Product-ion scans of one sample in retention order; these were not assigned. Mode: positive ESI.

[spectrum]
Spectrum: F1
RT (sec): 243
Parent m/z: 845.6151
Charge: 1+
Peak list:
124.9996 (3) 184.0741 (35)
731.5425 (4) 732.5525 (100)
733.5604 (16) 787.6015 (17)
788.6175 (4)

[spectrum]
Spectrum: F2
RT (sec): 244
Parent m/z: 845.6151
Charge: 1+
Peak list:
184.0724 (51) 393.2818 (7)
706.5316 (5) 731.2884 (4)
731.5328 (3) 732.5532 (100)
733.5519 (33) 787.6033 (19)
788.5807 (3) 828.5543 (3)

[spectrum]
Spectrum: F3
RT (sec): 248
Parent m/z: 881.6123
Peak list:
59.0596 (9) 114.0642 (10)
228.1889 (5) 341.2988 (4)
464.3058 (4) 625.5093 (7)
627.3516 (4) 627.4342 (4)
627.5299 (100) 628.5330 (19)
680.4141 (4) 768.5549 (93)
769.4560 (7) 769.5511 (37)
805.5580 (4) 806.5738 (13)
823.5656 (15) 824.5637 (6)

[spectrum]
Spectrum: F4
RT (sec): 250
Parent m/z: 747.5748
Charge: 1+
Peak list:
81.0695 (3) 135.1151 (5)
184.0735 (100) 185.0769 (10)
385.2781 (4) 605.5426 (6)
606.5520 (15) 747.5782 (61)

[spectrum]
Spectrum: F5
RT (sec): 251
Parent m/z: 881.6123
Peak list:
118.1214 (25) 174.0238 (26)
184.0712 (32) 185.0768 (11)
306.9809 (9) 343.2047 (12)
611.4318 (9) 627.5345 (100)
742.5112 (9) 768.5549 (88)
768.6301 (9) 769.5452 (21)
805.5600 (63) 806.5676 (16)
823.5836 (21) 824.5769 (21)
835.6024 (9) 864.6712 (7)

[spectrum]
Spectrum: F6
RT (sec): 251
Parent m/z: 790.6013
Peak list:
60.0639 (5) 79.0520 (5)
86.0949 (8) 124.9994 (5)
151.0960 (9) 164.0040 (12)
184.0730 (100) 185.0756 (22)
329.1609 (6) 627.5232 (6)
649.5197 (33) 650.5262 (10)
727.7202 (5) 732.5491 (30)
733.5574 (8) 756.5477 (6)
772.5371 (17) 790.6111 (67)

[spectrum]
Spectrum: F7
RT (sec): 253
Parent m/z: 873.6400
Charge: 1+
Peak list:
111.0437 (11) 139.0764 (14)
184.0721 (16) 184.8142 (5)
600.4926 (4) 711.4743 (5)
739.4357 (24) 759.7227 (3)
760.5816 (100) 761.5953 (34)
816.6429 (4) 855.5581 (6)
856.5111 (5) 856.5754 (12)

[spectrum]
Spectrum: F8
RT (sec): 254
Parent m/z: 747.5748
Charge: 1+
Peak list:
44.0553 (6) 111.0016 (6)
125.1215 (4) 133.0963 (5)
184.0740 (100) 185.0756 (15)
233.2223 (5) 385.2714 (13)
396.3362 (6) 547.3361 (4)
548.3336 (6) 564.5167 (4)
599.6074 (4) 605.5485 (4)
606.3869 (4) 606.5508 (30)
607.5571 (18) 747.5756 (85)

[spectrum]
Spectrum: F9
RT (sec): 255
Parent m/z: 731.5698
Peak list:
59.0613 (6) 104.1065 (3)
184.0730 (100) 185.0773 (6)
339.2887 (3) 340.2927 (4)

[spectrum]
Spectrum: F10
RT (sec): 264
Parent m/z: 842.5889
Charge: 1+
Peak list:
60.0820 (7) 184.0722 (71)
186.0761 (5) 422.2544 (4)
558.3111 (3) 742.4939 (3)
758.5724 (3) 783.4667 (4)
784.5272 (3) 784.5862 (10)
785.5803 (3) 785.8314 (2)
797.5651 (3) 824.5720 (23)
825.5676 (4) 842.5854 (100)

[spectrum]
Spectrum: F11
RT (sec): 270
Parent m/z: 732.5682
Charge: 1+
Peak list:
43.0185 (10) 45.0338 (4)
45.0459 (7) 139.0729 (3)
184.0727 (100) 265.1654 (8)
311.3294 (8) 656.3765 (4)
692.0323 (4) 714.5380 (3)

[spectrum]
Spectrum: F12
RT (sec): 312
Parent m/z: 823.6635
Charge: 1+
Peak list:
60.0687 (35) 124.9980 (12)
184.0738 (100) 351.1536 (8)
419.3221 (18) 437.3035 (25)
569.3496 (11) 755.5981 (4)
766.5620 (7) 788.3108 (4)
805.6482 (4) 806.6589 (9)
806.9401 (8) 810.5735 (17)
823.6597 (82)

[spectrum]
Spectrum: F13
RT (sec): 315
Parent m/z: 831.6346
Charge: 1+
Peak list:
146.9809 (8) 184.0728 (100)
185.0719 (8) 186.0775 (22)
187.0827 (10) 228.0816 (3)
523.8205 (5) 574.3176 (12)
741.3859 (5) 758.8675 (4)
774.6420 (4) 813.5457 (10)
814.5556 (3) 814.6268 (6)
831.6370 (75)

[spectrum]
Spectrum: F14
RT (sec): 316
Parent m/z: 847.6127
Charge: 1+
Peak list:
177.1120 (17) 183.1766 (11)
184.0695 (100) 254.1216 (8)
513.4308 (11) 519.5001 (16)
522.3515 (55) 563.4175 (26)
630.4467 (30) 643.1830 (13)
664.5239 (7) 730.5939 (26)
776.5902 (11) 788.5283 (50)
789.0229 (6) 789.6641 (50)
791.4346 (12) 829.5325 (27)

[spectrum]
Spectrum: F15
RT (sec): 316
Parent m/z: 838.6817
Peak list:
184.0729 (100) 185.0756 (12)
524.3306 (4) 525.3417 (3)
780.5724 (4) 820.6610 (19)
821.6686 (17) 838.6771 (45)

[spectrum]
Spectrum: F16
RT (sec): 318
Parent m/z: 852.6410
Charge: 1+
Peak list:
86.0973 (10) 184.0726 (8)
669.5719 (2) 792.8572 (2)
793.5762 (8) 794.5699 (10)
797.8301 (1) 834.5236 (5)
835.6874 (5) 852.6398 (100)

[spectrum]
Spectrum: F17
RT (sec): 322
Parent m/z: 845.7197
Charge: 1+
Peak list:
184.0738 (71) 701.5287 (5)
771.6229 (4) 787.6040 (16)
787.6650 (100) 788.6609 (11)
809.6733 (4)

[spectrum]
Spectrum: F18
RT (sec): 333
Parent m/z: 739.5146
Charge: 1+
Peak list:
59.0617 (14) 86.0926 (7)
133.0848 (14) 162.9559 (11)
244.1276 (2) 351.2598 (14)
372.1378 (10) 478.8831 (3)
481.2585 (2) 556.4541 (4)
618.8974 (3) 663.3567 (5)
672.8464 (4) 675.9401 (1)
680.4381 (14) 680.4879 (7)
681.4476 (5) 739.5117 (100)

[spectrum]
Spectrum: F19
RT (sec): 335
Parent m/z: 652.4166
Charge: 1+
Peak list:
43.0194 (17) 59.0615 (60)
97.0641 (4) 184.0718 (100)
185.0791 (25) 217.1212 (18)
365.2858 (19) 368.2556 (24)
371.2294 (16) 441.2739 (39)
511.0138 (5) 536.4078 (20)
554.7572 (18) 652.4111 (78)

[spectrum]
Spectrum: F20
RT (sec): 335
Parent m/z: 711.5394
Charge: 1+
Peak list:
45.0452 (5) 59.0826 (13)
86.0959 (38) 87.0961 (12)
101.0615 (44) 226.2128 (12)
393.2291 (10) 483.3184 (11)
582.2516 (7) 591.0257 (3)
652.4007 (18) 652.4686 (20)
654.2907 (3) 667.3547 (3)
697.5172 (3) 698.5209 (2)
711.5360 (100)

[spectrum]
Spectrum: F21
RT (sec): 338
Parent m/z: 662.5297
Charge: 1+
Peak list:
59.0590 (4) 71.0480 (4)
99.0799 (6) 104.1067 (7)
184.0728 (100) 185.0114 (4)
185.0825 (10) 186.0807 (4)
269.1354 (6) 287.7431 (3)
607.3856 (12) 662.5306 (16)

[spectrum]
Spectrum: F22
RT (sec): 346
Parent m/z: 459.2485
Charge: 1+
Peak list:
43.0175 (21) 45.0454 (100)
59.0627 (12) 81.0676 (10)
90.0629 (11) 107.0681 (4)
119.0836 (30) 133.0838 (8)
135.0818 (6) 146.9797 (34)
169.0848 (16) 187.9500 (4)
191.1052 (16) 221.1372 (13)
281.1310 (4) 313.2719 (5)
318.2151 (12) 402.1605 (10)

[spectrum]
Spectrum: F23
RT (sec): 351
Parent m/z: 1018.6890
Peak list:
184.0685 (5) 185.0824 (2)
198.0850 (1) 478.3175 (1)
495.3193 (1) 496.3382 (23)
497.3433 (10) 522.2310 (1)
522.3529 (6) 523.3506 (3)
524.3709 (7) 526.7952 (1)
528.0339 (2) 582.2772 (3)
599.4333 (4) 600.4425 (3)
627.4788 (2) 1018.6902 (100)

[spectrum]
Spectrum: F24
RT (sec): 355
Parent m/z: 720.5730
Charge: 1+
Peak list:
184.0728 (100) 185.0766 (7)
242.2326 (4) 466.3530 (11)
702.5359 (4) 703.5495 (4)
720.5754 (19)

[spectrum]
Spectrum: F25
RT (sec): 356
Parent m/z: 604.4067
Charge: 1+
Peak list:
84.9116 (7) 104.1066 (36)
149.0949 (4) 499.3472 (4)
528.3441 (8) 546.2792 (6)
546.3537 (100) 547.3511 (27)

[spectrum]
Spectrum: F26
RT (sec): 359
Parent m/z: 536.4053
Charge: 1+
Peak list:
40.9616 (7) 60.0790 (5)
73.0454 (5) 104.1067 (100)
147.0635 (6) 184.0741 (23)
281.0503 (4) 284.1018 (5)
415.0396 (4) 477.2200 (14)
518.3320 (4) 536.4022 (34)

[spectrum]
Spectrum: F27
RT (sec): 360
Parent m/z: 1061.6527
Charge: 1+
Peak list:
104.1062 (16) 483.2156 (5)
496.3285 (9) 518.3190 (1)
542.3177 (5) 1059.5643 (2)
1061.6530 (100)

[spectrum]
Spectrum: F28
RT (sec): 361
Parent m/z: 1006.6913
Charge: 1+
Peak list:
104.1063 (9) 105.1082 (2)
144.9560 (2) 496.3347 (6)
497.3404 (8) 509.3846 (5)
510.3777 (8) 511.3791 (6)
513.2301 (1) 518.3033 (1)
600.4296 (1) 1006.7032 (100)

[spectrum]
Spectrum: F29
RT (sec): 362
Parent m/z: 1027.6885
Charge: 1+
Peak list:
104.1058 (49) 504.3228 (14)
508.3439 (17) 508.3806 (39)
518.3189 (8) 518.7157 (7)
520.3364 (48) 521.3446 (5)
534.2935 (41) 535.3022 (74)
599.4849 (17) 637.4820 (4)
662.0472 (52) 820.3126 (19)
968.5912 (13) 1014.6479 (100)
1014.7475 (6)

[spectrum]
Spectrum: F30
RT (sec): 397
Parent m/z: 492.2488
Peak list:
40.9621 (50) 45.0470 (100)
59.0619 (83) 99.0412 (47)
139.0133 (15) 183.1235 (42)
419.2445 (17) 492.2541 (14)

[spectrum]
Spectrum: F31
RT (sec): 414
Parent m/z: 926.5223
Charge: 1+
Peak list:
59.0610 (1) 203.1705 (3)
298.9955 (12) 300.0031 (2)
300.9864 (2) 629.5510 (1)
649.5208 (6) 666.4963 (3)
850.5099 (5) 924.5230 (1)
926.5204 (100)

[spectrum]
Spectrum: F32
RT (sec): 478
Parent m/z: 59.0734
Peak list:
42.0342 (100) 43.0421 (38)
56.0496 (8)

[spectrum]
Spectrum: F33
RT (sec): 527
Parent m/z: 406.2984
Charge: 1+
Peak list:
115.9506 (55) 140.9765 (49)
178.0993 (72) 234.1859 (100)
245.1175 (14) 247.1647 (72)
262.1904 (21) 266.1660 (91)
290.1949 (26) 292.1822 (39)
318.1942 (30) 345.0404 (13)
360.3222 (90) 388.2816 (9)
389.1795 (10)

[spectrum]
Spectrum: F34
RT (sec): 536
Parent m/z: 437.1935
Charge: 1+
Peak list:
81.0216 (2) 123.1167 (3)
183.0620 (5) 199.1133 (6)
239.1463 (2) 294.1289 (11)
294.1704 (2) 305.2100 (3)
363.3004 (1) 377.1856 (5)
391.1417 (3) 437.1943 (100)

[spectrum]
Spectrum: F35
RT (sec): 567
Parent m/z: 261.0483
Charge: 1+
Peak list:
98.0580 (100)

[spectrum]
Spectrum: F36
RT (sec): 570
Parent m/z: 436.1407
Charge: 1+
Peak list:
99.0426 (5) 133.0844 (12)
146.9973 (8) 160.0340 (100)
162.0492 (7) 169.9838 (10)
174.0501 (19) 268.9804 (16)
293.0013 (15) 297.0815 (13)
298.0758 (8) 299.0903 (19)

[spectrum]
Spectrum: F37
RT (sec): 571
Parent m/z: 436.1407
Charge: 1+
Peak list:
185.9601 (100) 250.1734 (21)
312.7971 (9) 389.9265 (29)

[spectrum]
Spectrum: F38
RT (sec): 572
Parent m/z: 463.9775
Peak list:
45.0455 (23) 156.1021 (28)
169.2195 (3) 169.9875 (100)
170.9787 (6) 277.0126 (5)
315.3475 (5) 316.9804 (78)
339.0403 (44) 340.0448 (11)
403.3491 (9)

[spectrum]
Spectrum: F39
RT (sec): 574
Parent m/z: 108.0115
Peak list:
63.0001 (100) 65.0364 (26)

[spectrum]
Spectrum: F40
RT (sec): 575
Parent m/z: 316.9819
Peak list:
45.0455 (11) 169.9849 (6)
201.0595 (7) 213.0455 (37)
243.0527 (30) 255.0539 (5)
271.0485 (100) 299.0425 (16)

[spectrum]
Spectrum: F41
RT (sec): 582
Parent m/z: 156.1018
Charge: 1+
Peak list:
81.0656 (9) 94.0633 (9)
114.0520 (12) 128.0597 (32)
156.1034 (100)

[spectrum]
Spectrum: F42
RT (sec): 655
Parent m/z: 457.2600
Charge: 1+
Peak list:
45.0447 (14) 101.1130 (4)
123.0396 (6) 128.0787 (9)
129.0650 (6) 151.0737 (11)
311.9180 (5) 327.1225 (7)
339.0382 (100) 439.7894 (7)

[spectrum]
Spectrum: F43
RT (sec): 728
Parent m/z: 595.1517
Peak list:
104.1080 (16) 226.7529 (10)
258.1093 (45) 280.0905 (100)
281.0960 (6) 338.0490 (28)
338.0951 (16) 339.0035 (11)
361.2085 (8) 442.3766 (6)
456.0743 (7) 537.1926 (8)
545.1609 (29) 546.5074 (3)
595.1546 (41)

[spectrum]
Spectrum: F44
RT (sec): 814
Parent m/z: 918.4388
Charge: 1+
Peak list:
133.0953 (13) 406.1346 (29)
406.1855 (2) 703.0134 (23)
727.9496 (5) 797.0117 (10)
866.3945 (20) 918.4337 (100)

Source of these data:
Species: Homo sapiens
Mass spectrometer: 6545 Q-TOF LC/MS
Run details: dose: 2 uL injection
Dataset: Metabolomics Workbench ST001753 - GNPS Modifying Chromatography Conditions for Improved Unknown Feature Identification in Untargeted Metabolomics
